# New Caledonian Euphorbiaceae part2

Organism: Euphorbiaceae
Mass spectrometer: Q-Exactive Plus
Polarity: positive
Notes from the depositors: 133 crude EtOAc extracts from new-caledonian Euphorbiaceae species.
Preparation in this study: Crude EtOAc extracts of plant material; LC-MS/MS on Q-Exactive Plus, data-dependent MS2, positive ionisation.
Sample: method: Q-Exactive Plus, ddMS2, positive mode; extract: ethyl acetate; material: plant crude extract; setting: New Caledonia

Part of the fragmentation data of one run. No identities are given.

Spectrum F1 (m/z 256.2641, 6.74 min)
mz,intensity
256.264,100
57.071,18
100.076,12
116.108,8
71.086,7
74.061,6
102.092,5
69.071,5
130.123,4
83.086,4

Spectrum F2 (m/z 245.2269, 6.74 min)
mz,intensity
245.227,100
133.102,72
161.133,62
147.117,58
95.086,57
121.102,51
81.071,46
119.086,46
175.149,45
163.148,39

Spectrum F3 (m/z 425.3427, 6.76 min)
mz,intensity
201.164,100
95.086,87
121.102,73
161.133,70
107.086,65
109.102,62
145.102,59
85.066,54
159.117,54
187.149,50

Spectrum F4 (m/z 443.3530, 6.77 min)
mz,intensity
95.086,100
85.065,96
121.102,95
205.159,95
219.175,91
161.133,89
201.164,88
109.102,80
133.102,79
107.086,77

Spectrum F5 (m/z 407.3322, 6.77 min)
mz,intensity
187.149,100
201.165,45
109.102,43
145.102,43
159.117,43
95.086,38
121.102,37
133.102,36
107.086,34
119.086,30

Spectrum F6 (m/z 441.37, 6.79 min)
mz,intensity
95.086,100
81.071,77
137.133,71
109.102,51
123.117,43
138.136,39
96.090,35
107.086,21
121.102,20
124.121,19

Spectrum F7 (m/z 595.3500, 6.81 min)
mz,intensity
511.277,100
529.288,96
531.304,50
495.245,44
480.221,27
496.252,24
530.291,16
512.280,16
513.289,13
532.303,8

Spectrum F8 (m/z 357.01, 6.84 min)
mz,intensity
357.012,100
341.989,39
340.995,6
342.992,3

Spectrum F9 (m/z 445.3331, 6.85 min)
mz,intensity
121.102,100
95.086,74
107.086,74
109.102,66
149.133,60
147.117,59
135.118,50
161.133,49
85.066,48
133.102,48

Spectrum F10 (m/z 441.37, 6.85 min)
mz,intensity
95.086,100
81.071,71
137.133,64
109.102,60
123.117,46
138.136,36
121.102,35
107.086,33
96.090,30
135.117,26

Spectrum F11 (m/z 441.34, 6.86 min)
mz,intensity
95.086,100
109.102,67
81.071,63
137.133,55
123.117,42
107.086,31
96.089,31
121.102,30
138.136,29
119.086,21

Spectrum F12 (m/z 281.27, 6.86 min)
mz,intensity
95.086,100
81.070,95
69.071,75
83.086,72
109.102,67
67.055,54
97.102,50
123.117,33
55.055,33
57.071,28

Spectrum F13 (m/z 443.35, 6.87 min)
mz,intensity
147.117,100
133.102,90
121.102,69
187.148,68
95.086,65
205.159,63
107.086,63
109.102,61
201.164,59
135.117,56

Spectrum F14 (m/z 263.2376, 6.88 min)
mz,intensity
81.071,100
95.086,98
67.055,66
109.102,64
123.117,27
263.237,27
121.102,24
93.071,22
133.102,21
245.227,21

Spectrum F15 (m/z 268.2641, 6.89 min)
mz,intensity
83.086,100
69.071,94
97.102,89
57.071,57
81.071,49
95.086,46
71.086,40
135.117,39
111.117,34
55.055,34

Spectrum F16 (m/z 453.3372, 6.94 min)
mz,intensity
189.164,100
175.149,70
119.086,57
191.180,34
135.117,32
95.086,31
121.102,28
107.086,23
93.071,20
109.102,20

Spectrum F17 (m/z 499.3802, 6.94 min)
mz,intensity
499.380,100
95.086,55
203.180,51
175.149,44
177.165,43
189.165,42
135.118,38
481.370,31
121.102,31
109.102,30

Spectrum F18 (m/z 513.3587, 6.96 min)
mz,intensity
175.149,100
189.164,48
119.086,42
135.118,37
513.355,32
191.180,31
161.133,24
195.140,23
381.277,22
121.102,22

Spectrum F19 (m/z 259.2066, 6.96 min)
mz,intensity
175.149,100
259.207,47
119.086,41
159.117,37
201.164,35
69.071,34
133.102,31
123.118,30
145.102,30
161.133,28

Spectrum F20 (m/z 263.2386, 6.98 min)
mz,intensity
95.087,100
81.071,95
67.055,65
109.102,58
123.118,25
121.102,23
245.228,22
263.238,22
93.071,20
83.087,19

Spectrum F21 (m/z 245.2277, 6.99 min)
mz,intensity
245.228,100
161.133,97
133.102,86
121.102,82
95.086,82
81.071,63
147.118,60
93.071,56
119.086,54
175.149,54

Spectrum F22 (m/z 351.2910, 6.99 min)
mz,intensity
81.071,100
121.102,100
95.086,95
93.071,93
69.071,82
83.086,70
67.055,67
135.118,59
107.086,59
97.102,58

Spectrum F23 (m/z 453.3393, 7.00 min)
mz,intensity
205.160,100
229.160,83
109.102,76
95.087,74
107.086,74
201.165,70
121.102,66
233.155,60
133.102,59
149.133,55

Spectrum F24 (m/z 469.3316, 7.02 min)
mz,intensity
469.331,100
451.321,10
452.323,2
81.071,1
121.102,1
107.086,1
95.087,1
109.102,1
119.086,1
135.117,1

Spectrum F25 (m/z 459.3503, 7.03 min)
mz,intensity
95.087,100
107.087,88
121.102,86
109.102,85
135.118,61
81.071,60
133.102,53
149.134,53
119.087,48
161.133,47

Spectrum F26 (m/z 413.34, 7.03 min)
mz,intensity
95.086,100
137.133,95
81.071,67
109.102,40
123.118,33
121.102,24
135.118,23
107.086,20
149.133,16
69.071,15

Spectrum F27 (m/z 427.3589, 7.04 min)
mz,intensity
95.086,100
137.133,70
81.071,67
109.102,58
123.117,46
121.102,29
135.118,25
107.086,24
201.164,21
161.133,20

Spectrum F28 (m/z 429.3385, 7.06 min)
mz,intensity
121.102,100
95.086,97
153.128,75
109.102,75
135.117,70
181.123,48
81.071,47
123.118,47
107.086,46
64.034,39

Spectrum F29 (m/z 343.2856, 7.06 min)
mz,intensity
57.071,100
71.086,78
95.086,60
85.102,50
81.071,38
83.086,30
109.102,27
69.034,24
67.055,21
69.071,20

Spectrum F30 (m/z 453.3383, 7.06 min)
mz,intensity
81.071,100
107.086,95
201.164,94
175.148,87
133.102,87
295.243,86
187.149,83
121.102,79
95.086,74
109.102,62
